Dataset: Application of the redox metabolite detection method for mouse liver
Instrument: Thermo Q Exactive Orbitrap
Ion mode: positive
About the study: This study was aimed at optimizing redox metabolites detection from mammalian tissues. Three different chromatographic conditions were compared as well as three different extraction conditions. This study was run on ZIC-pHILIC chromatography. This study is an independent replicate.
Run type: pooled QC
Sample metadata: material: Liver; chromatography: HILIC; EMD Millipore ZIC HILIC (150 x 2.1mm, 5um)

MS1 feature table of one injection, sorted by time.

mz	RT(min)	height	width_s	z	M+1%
903.819	7.03	3.4e4	11	-	-
537.355	7.03	3.3e4	56	-	-
236.113	7.03	3.3e4	14	-	-
304.899	7.03	2.9e4	14	-	-
340.268	7.03	2.7e4	20	-	-
322.910	7.03	2.7e4	39	-	-
145.986	7.03	2.7e4	11	-	-
124.100	7.05	2.1e5	17	-	-
288.203	7.05	1.2e5	29	-	-
188.054	7.05	1.1e5	35	-	-
202.043	7.05	8.9e4	15	-	-
217.118	7.05	6.8e4	27	-	-
588.447	7.05	6.8e4	36	-	-
465.377	7.05	6.8e4	145	-	-
192.074	7.05	6.8e4	18	-	-
294.227	7.05	5.5e4	160	-	-
77.091	7.05	5.0e4	18	-	-
616.478	7.05	5.0e4	15	-	-
362.211	7.05	4.3e4	81	-	-
171.090	7.05	3.7e4	9	-	-
198.113	7.05	3.5e4	83	-	-
378.358	7.05	3.1e4	15	-	-
118.065	7.05	3.0e4	11	-	-
810.599	7.05	2.7e4	15	-	-
220.178	7.05	2.7e4	8	-	-
616.176	7.08	1.1e5	57	-	-
238.086	7.08	3.7e4	14	-	-
216.123	7.08	3.5e4	21	-	-
155.118	7.08	3.2e4	44	-	-
221.074	7.08	3.2e4	29	-	-
440.139	7.08	3.0e4	12	-	-
277.237	7.08	2.9e4	39	-	-
176.092	7.10	6.7e4	18	-	-
178.123	7.10	4.6e4	118	-	-
127.075	7.10	2.7e4	18	-	-
127.112	7.10	2.3e4	15	-	-
238.180	7.13	3.2e4	36	-	-
244.094	7.13	2.9e4	12	-	-
305.120	7.13	2.8e4	8	-	-
146.081	7.13	2.6e4	18	-	-
306.081	7.16	2.5e5	21	-	-
449.032	7.16	9.3e4	23	-	-
322.055	7.16	9.1e4	20	-	-
332.170	7.16	7.7e4	18	-	-
227.114	7.16	7.7e4	18	-	-
617.179	7.16	5.1e4	77	-	-
167.076	7.16	3.6e4	26	-	-
116.107	7.16	2.9e4	9	-	-
361.222	7.16	2.3e4	14	-	-
830.128	7.18	7.9e4	17	1	44
217.155	7.18	3.7e4	14	-	-
852.109	7.18	3.5e4	14	-	-
783.571	7.18	3.2e4	42	-	-
74.060	7.18	3.1e4	84	-	-
158.190	7.18	2.6e4	21	-	-
317.149	7.18	2.5e4	14	-	-
808.146	7.21	1.9e5	18	1	32
276.144	7.21	4.7e4	17	-	-
310.176	7.21	4.2e4	20	-	-
211.169	7.21	3.1e4	62	-	-
448.350	7.21	2.6e4	30	-	-
439.101	7.23	7.5e4	18	-	-
824.149	7.23	6.3e4	15	-	-
147.076	7.23	3.4e4	33	-	-
169.122	7.23	3.1e4	54	-	-
152.057	7.26	2.1e5	24	-	-
260.197	7.26	4.4e4	21	-	-
241.112	7.26	4.1e4	14	-	-
208.191	7.26	3.5e4	140	-	-
232.154	7.28	1.9e5	9	-	-
257.124	7.28	1.5e5	33	-	-
218.139	7.28	1.2e5	15	-	-
348.070	7.28	8.3e4	18	-	-
240.079	7.28	7.6e4	14	-	-
440.943	7.28	7.0e4	32	-	-
125.096	7.28	3.2e4	41	-	-
154.086	7.28	2.8e4	15	-	-
225.072	7.31	1.2e5	24	-	-
182.190	7.31	1.0e5	54	-	-
241.117	7.31	8.6e4	20	-	-
885.134	7.31	8.3e4	18	1	43
144.138	7.31	5.6e4	151	-	-
220.118	7.31	4.3e4	17	-	-
144.029	7.31	3.9e4	17	-	-
354.285	7.31	3.7e4	56	-	-
310.113	7.31	3.6e4	15	-	-
155.154	7.31	3.6e4	77	-	-
173.154	7.31	3.1e4	30	-	-
270.315	7.31	2.9e4	18	-	-
263.076	7.31	2.7e4	17	-	-
264.107	7.33	1.0e5	15	-	-
208.045	7.33	8.6e4	24	-	-
332.095	7.33	7.1e4	20	-	-
278.065	7.33	6.5e4	17	-	-
457.112	7.33	5.4e4	18	-	-
509.324	7.33	3.3e4	53	-	-
277.180	7.33	3.0e4	6	-	-
262.091	7.36	2.1e5	23	-	-
242.125	7.36	1.9e5	18	-	-
230.027	7.36	1.2e5	21	-	-
190.035	7.36	1.2e5	23	-	-
192.123	7.36	1.0e5	20	-	-
150.998	7.36	7.7e4	18	-	-
252.009	7.36	4.6e4	17	-	-
284.331	7.36	2.8e4	32	-	-
489.361	7.36	2.7e4	33	-	-
116.067	7.38	9.7e4	14	-	-
270.217	7.38	4.6e4	84	-	-
139.075	7.38	3.0e4	51	-	-
158.100	7.38	2.9e4	12	-	-
127.075	7.38	2.8e4	35	-	-
90.091	7.41	9.4e4	30	-	-
75.076	7.41	6.1e4	20	-	-
206.102	7.41	5.0e4	15	-	-
141.051	7.41	4.1e4	71	-	-
557.246	7.41	3.4e4	36	-	-
124.059	7.41	3.2e4	96	-	-
535.265	7.41	2.7e4	44	-	-
155.043	7.43	2.1e5	17	-	-
556.082	7.43	1.7e5	15	1	24
116.066	7.43	1.6e5	15	-	-
90.055	7.43	1.5e5	17	-	-
250.051	7.43	1.0e5	33	-	-
174.085	7.43	1.0e5	17	-	-
314.181	7.43	9.7e4	17	-	-
117.068	7.43	9.2e4	14	-	-
160.035	7.43	8.7e4	20	-	-
159.065	7.43	7.5e4	18	-	-
121.081	7.43	5.8e4	17	-	-
116.076	7.43	5.7e4	15	-	-
253.103	7.43	5.7e4	27	-	-
116.037	7.43	4.9e4	12	-	-
116.065	7.43	4.6e4	18	-	-
200.027	7.43	4.3e4	18	-	-
178.035	7.43	4.1e4	69	-	-
404.236	7.43	4.0e4	30	-	-
143.107	7.43	3.6e4	133	-	-
116.077	7.43	3.4e4	12	-	-
307.079	7.43	3.1e4	9	-	-
121.065	7.43	3.1e4	17	-	-
537.355	7.43	3.1e4	21	-	-
185.117	7.43	2.9e4	15	-	-
400.146	7.46	1.4e5	12	-	-
276.126	7.46	8.7e4	18	-	-
248.027	7.46	6.8e4	15	-	-
150.113	7.46	5.0e4	95	-	-
236.072	7.46	3.9e4	15	-	-
251.070	7.46	3.2e4	15	-	-
169.086	7.46	3.2e4	14	-	-
327.158	7.46	2.7e4	12	-	-
685.203	7.46	2.6e4	9	-	-
612.181	7.46	2.6e4	18	-	-
156.102	7.46	2.4e4	20	-	-
226.045	7.48	1.5e5	20	-	-
329.046	7.48	1.5e5	20	-	-
115.123	7.48	1.3e5	74	-	-
211.105	7.48	9.1e4	15	-	-
145.100	7.48	9.0e4	17	-	-
610.092	7.48	7.0e4	15	-	-
118.065	7.48	4.3e4	68	-	-
233.174	7.48	3.8e4	35	-	-
358.172	7.48	3.1e4	17	-	-
182.073	7.48	3.1e4	11	-	-
665.465	7.48	2.9e4	23	-	-
131.118	7.48	2.8e4	15	-	-
203.139	7.48	2.7e4	11	-	-
147.044	7.51	2.0e5	18	-	-
348.091	7.51	5.0e4	17	-	-
466.157	7.51	4.8e4	9	-	-
251.988	7.51	4.3e4	20	-	-
130.068	7.51	2.9e4	12	-	-
323.039	7.53	2.5e5	18	-	-
119.049	7.53	1.9e5	18	-	-
241.154	7.53	1.1e5	29	-	-
440.943	7.53	6.6e4	9	-	-
496.340	7.53	5.0e4	41	-	-
273.108	7.53	3.8e4	20	-	-
219.117	7.53	3.6e4	12	-	-
157.134	7.53	3.6e4	146	-	-
201.087	7.53	3.6e4	38	-	-
452.394	7.53	3.2e4	12	-	-
91.054	7.53	3.0e4	15	-	-
225.196	7.53	2.9e4	8	-	-
261.144	7.53	2.8e4	15	-	-
109.101	7.53	2.8e4	32	-	-
162.998	7.53	2.5e4	8	-	-
210.089	7.56	1.9e5	17	-	-
175.058	7.56	1.3e5	20	-	-
138.055	7.56	7.0e4	24	-	-
456.113	7.56	6.9e4	18	-	-
194.067	7.56	3.9e4	6	-	-
178.131	7.56	2.8e4	9	-	-
157.097	7.56	2.8e4	9	-	-
256.069	7.56	2.7e4	8	-	-
137.060	7.56	2.4e4	17	-	-
196.126	7.56	2.3e4	17	-	-
440.139	7.58	8.7e4	21	-	-
152.071	7.58	7.8e4	20	-	-
164.067	7.58	6.7e4	98	-	-
218.988	7.58	4.1e4	14	-	-
278.269	7.58	3.1e4	27	-	-
220.133	7.58	3.0e4	39	-	-
230.175	7.58	2.6e4	15	-	-
197.975	7.61	7.7e4	18	-	-
178.036	7.61	3.4e4	18	-	-
236.113	7.61	2.4e4	12	-	-
493.350	7.63	5.7e4	93	-	-
232.154	7.63	4.6e4	20	-	-
189.087	7.66	8.5e4	21	-	-
118.123	7.66	7.3e4	21	-	-
488.301	7.66	6.4e4	131	-	-
472.340	7.66	6.3e4	99	-	-
476.322	7.66	4.3e4	95	-	-
125.015	7.66	4.1e4	12	-	-
269.149	7.66	3.9e4	17	-	-
783.571	7.66	3.9e4	42	-	-
143.040	7.66	3.6e4	106	-	-
305.303	7.66	2.9e4	17	-	-
276.144	7.68	2.3e5	15	-	-
212.999	7.68	7.8e4	17	-	-
128.071	7.68	5.6e4	29	-	-
234.982	7.68	5.0e4	18	-	-
170.964	7.68	4.1e4	6	-	-
267.137	7.68	4.0e4	14	-	-
340.268	7.68	3.5e4	41	-	-
212.164	7.68	2.7e4	21	-	-
122.081	7.71	2.0e5	17	-	-
306.154	7.71	4.7e4	33	-	-
422.028	7.71	4.5e4	11	-	-
231.170	7.71	3.8e4	11	-	-
171.076	7.71	3.4e4	17	-	-
214.253	7.71	3.2e4	29	-	-
211.169	7.71	2.9e4	18	-	-
132.102	7.73	2.1e5	23	-	-
123.117	7.73	3.2e4	14	-	-
236.998	7.73	2.8e4	21	-	-
177.087	7.76	5.1e4	30	-	-
277.147	7.76	3.6e4	9	-	-
204.134	7.76	3.6e4	12	-	-
350.101	7.76	3.5e4	15	-	-
614.483	7.76	2.9e4	18	-	-
210.007	7.76	2.5e4	11	-	-
144.066	7.78	2.0e5	20	-	-
229.154	7.78	1.5e5	18	-	-
222.097	7.78	4.6e4	14	-	-
312.977	7.78	3.3e4	9	-	-
237.108	7.78	3.1e4	14	-	-
225.196	7.78	2.9e4	8	-	-
180.102	7.78	2.6e4	8	-	-
188.129	7.78	2.6e4	15	-	-
181.122	7.78	2.5e4	26	-	-
377.203	7.81	1.1e5	12	-	-
190.144	7.81	9.2e4	17	-	-
399.013	7.81	6.7e4	14	-	-
80.948	7.81	6.0e4	26	-	-
288.203	7.81	5.2e4	18	-	-
298.346	7.81	4.8e4	39	-	-
309.227	7.81	4.6e4	63	-	-
224.977	7.81	4.6e4	14	-	-
148.982	7.81	3.3e4	15	-	-
257.113	7.81	3.3e4	12	-	-
209.003	7.83	2.7e5	21	-	-
332.145	7.83	2.0e5	14	-	-
354.127	7.83	1.1e5	15	-	-
270.958	7.83	9.9e4	12	-	-
260.197	7.83	5.2e4	21	-	-
266.962	7.83	4.6e4	17	-	-
270.315	7.83	2.9e4	24	-	-
191.111	7.83	2.9e4	45	-	-
239.128	7.83	2.5e4	30	-	-
102.128	7.86	2.7e5	47	-	-
119.085	7.86	1.2e5	74	-	-
395.017	7.86	7.2e4	15	-	-
377.031	7.86	6.9e4	14	-	-
249.108	7.86	5.7e4	18	-	-
393.095	7.86	4.9e4	12	-	-
403.010	7.86	4.8e4	14	-	-
220.082	7.86	4.2e4	24	-	-
85.028	7.86	3.5e4	17	-	-
138.091	7.86	3.4e4	98	-	-
242.115	7.86	3.3e4	17	-	-
234.149	7.86	2.6e4	21	-	-
82.014	7.86	2.3e4	18	-	-
304.139	7.88	1.0e5	14	-	-
165.120	7.88	5.1e4	15	-	-
262.128	7.88	4.9e4	30	-	-
207.098	7.88	4.4e4	23	-	-
253.103	7.88	3.6e4	18	-	-
612.181	7.88	2.9e4	20	-	-
307.095	7.91	2.6e5	14	1	11
173.092	7.91	1.3e5	15	-	-
102.091	7.91	1.0e5	21	-	-
288.144	7.91	8.0e4	27	-	-
203.066	7.91	6.5e4	17	-	-
213.123	7.91	4.7e4	53	-	-
210.197	7.91	4.2e4	60	-	-
169.086	7.91	4.1e4	38	-	-
109.101	7.91	4.1e4	18	-	-
147.022	7.91	3.9e4	17	-	-
226.097	7.91	3.8e4	29	-	-
155.154	7.91	3.7e4	18	-	-
232.118	7.91	3.7e4	20	-	-
244.118	7.91	3.5e4	15	-	-
142.086	7.91	3.2e4	23	-	-
89.035	7.93	1.3e5	18	-	-
405.570	7.93	6.0e4	14	-	-
260.074	7.93	5.5e4	30	-	-
530.998	7.93	5.1e4	11	-	-
141.091	7.93	4.8e4	77	-	-
369.213	7.93	3.8e4	26	-	-
99.055	7.93	3.4e4	39	-	-
178.131	7.93	3.1e4	42	-	-
354.285	7.93	2.6e4	15	-	-
162.101	7.96	1.7e5	12	-	-
162.167	7.96	1.6e5	17	-	-
832.114	7.96	1.4e5	11	-	-
162.126	7.96	9.4e4	12	-	-
854.095	7.96	6.7e4	12	-	-
352.153	7.96	6.7e4	14	-	-
416.555	7.96	6.5e4	12	-	-
758.220	7.96	4.7e4	21	-	-
424.544	7.96	3.6e4	14	-	-
397.078	7.96	3.1e4	8	-	-
273.976	7.96	3.1e4	9	-	-
135.080	7.96	2.9e4	57	-	-
332.170	7.98	1.5e5	21	-	-
320.009	7.98	1.2e5	18	-	-
136.105	7.98	8.3e4	116	-	-
376.196	7.98	6.7e4	12	-	-
367.022	7.98	6.3e4	11	-	-
289.139	7.98	6.1e4	9	-	-
284.982	7.98	6.1e4	21	-	-
333.010	7.98	5.6e4	18	-	-
134.027	7.98	5.6e4	15	-	-
141.139	7.98	5.1e4	45	-	-
477.398	7.98	4.7e4	134	-	-
162.085	7.98	3.8e4	14	-	-
103.039	7.98	3.8e4	12	-	-
125.096	7.98	3.8e4	71	-	-
229.199	7.98	3.4e4	12	-	-
177.091	7.98	3.3e4	39	-	-
183.102	7.98	3.0e4	38	-	-
90.014	7.98	3.0e4	11	-	-
90.013	7.98	2.8e4	8	-	-
159.065	7.98	2.6e4	15	-	-
183.162	8.01	1.5e5	30	-	-
162.059	8.01	1.4e5	6	-	-
320.170	8.01	1.2e5	17	-	-
244.129	8.01	1.1e5	18	-	-
160.128	8.01	8.2e4	9	-	-
160.126	8.01	8.2e4	14	-	-
166.053	8.01	7.6e4	15	-	-
385.103	8.01	5.1e4	9	-	-
162.998	8.01	4.9e4	45	-	-
248.124	8.01	4.8e4	23	-	-
166.108	8.01	4.3e4	48	-	-
237.170	8.01	3.8e4	111	-	-
116.107	8.01	3.5e4	72	-	-
685.202	8.01	3.4e4	38	-	-
263.000	8.01	2.9e4	14	-	-
188.129	8.01	2.9e4	6	-	-
88.022	8.01	2.8e4	18	-	-
197.090	8.03	1.9e5	18	-	-
596.217	8.03	1.1e5	14	-	-
429.092	8.03	9.0e4	14	-	-
246.145	8.03	6.8e4	11	-	-
269.111	8.03	6.7e4	15	-	-
423.085	8.03	5.4e4	15	-	-
213.064	8.03	4.3e4	20	-	-
178.036	8.03	4.2e4	56	-	-
168.138	8.03	3.3e4	139	-	-
88.112	8.03	3.1e4	6	-	-
426.210	8.03	2.8e4	11	-	-
362.969	8.06	1.5e5	18	-	-
321.001	8.06	1.2e5	15	-	-
211.019	8.06	7.3e4	20	-	-
216.018	8.06	6.6e4	15	-	-
185.159	8.06	4.7e4	32	-	-
400.306	8.06	4.3e4	24	-	-
317.033	8.06	3.9e4	11	-	-
238.967	8.06	3.9e4	18	-	-
261.144	8.06	3.7e4	14	-	-
408.368	8.06	3.1e4	24	-	-
237.108	8.06	3.0e4	32	-	-
136.062	8.08	2.5e5	24	-	-
137.046	8.08	2.3e5	5	-	-
274.187	8.08	2.0e5	17	-	-
226.080	8.08	2.0e5	6	-	-
302.087	8.08	1.5e5	15	-	-
207.057	8.08	1.1e5	11	-	-
190.119	8.08	1.0e5	17	-	-
323.012	8.08	9.6e4	17	-	-
203.103	8.08	7.6e4	17	-	-
275.123	8.08	6.3e4	17	-	-
138.055	8.08	6.1e4	9	-	-
292.115	8.08	5.6e4	12	-	-
120.081	8.08	5.3e4	11	-	-
112.076	8.08	4.6e4	23	-	-
158.118	8.08	4.6e4	12	-	-
385.154	8.08	4.6e4	12	-	-
